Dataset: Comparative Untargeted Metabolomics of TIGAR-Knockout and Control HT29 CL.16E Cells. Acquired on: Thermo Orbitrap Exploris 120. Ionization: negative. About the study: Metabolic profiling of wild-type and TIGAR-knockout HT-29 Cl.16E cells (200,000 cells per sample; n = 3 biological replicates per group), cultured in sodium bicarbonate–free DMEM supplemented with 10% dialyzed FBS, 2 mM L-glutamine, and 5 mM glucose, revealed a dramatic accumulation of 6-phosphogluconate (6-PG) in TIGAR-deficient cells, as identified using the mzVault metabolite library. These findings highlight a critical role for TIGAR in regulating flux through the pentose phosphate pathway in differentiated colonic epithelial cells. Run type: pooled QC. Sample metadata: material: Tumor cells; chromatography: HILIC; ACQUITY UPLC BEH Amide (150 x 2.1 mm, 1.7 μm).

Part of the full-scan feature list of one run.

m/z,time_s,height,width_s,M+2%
93.009,303,3.2e5,12,-
119.024,303,1.5e5,7,-
110.985,304,9.9e5,2,-
112.937,304,2.4e5,2,-
109.016,304,1.8e5,6,-
74.025,304,3.9e5,4,-
84.045,304,8.7e4,4,-
147.043,305,6.7e5,3,-
129.033,305,1.3e5,3,-
100.040,305,1.3e5,5,-
103.053,305,9.0e4,3,-
135.042,305,4.2e5,8,-
80.002,305,2.6e5,10,-
137.027,305,1.2e5,2,-
112.052,305,7.9e5,2,-
79.018,305,1.3e5,74,-
87.009,306,4.6e5,8,-
80.965,306,2.5e5,2,-
111.031,306,8.2e4,15,-
96.960,306,3.5e5,3,-
116.929,306,2.1e5,3,-
94.976,306,1.5e5,1,-
156.895,306,1.1e5,3,-
77.970,307,4.1e5,6,-
117.021,307,1.5e5,3,-
137.027,307,1.4e5,29,-
91.022,307,2.8e5,8,-
94.977,307,1.3e5,3,-
88.988,307,1.3e5,9,-
114.936,307,1.3e5,13,-
95.980,307,8.9e5,2,-
116.929,307,3.8e5,2,-
141.019,307,9.6e4,6,-
111.020,308,6.2e5,3,-
75.009,308,2.1e5,4,-
89.043,308,5.2e5,3,-
95.980,309,9.0e5,3,-
74.025,309,7.6e5,2,-
109.016,309,1.2e5,3,-
72.009,309,7.8e4,1,-
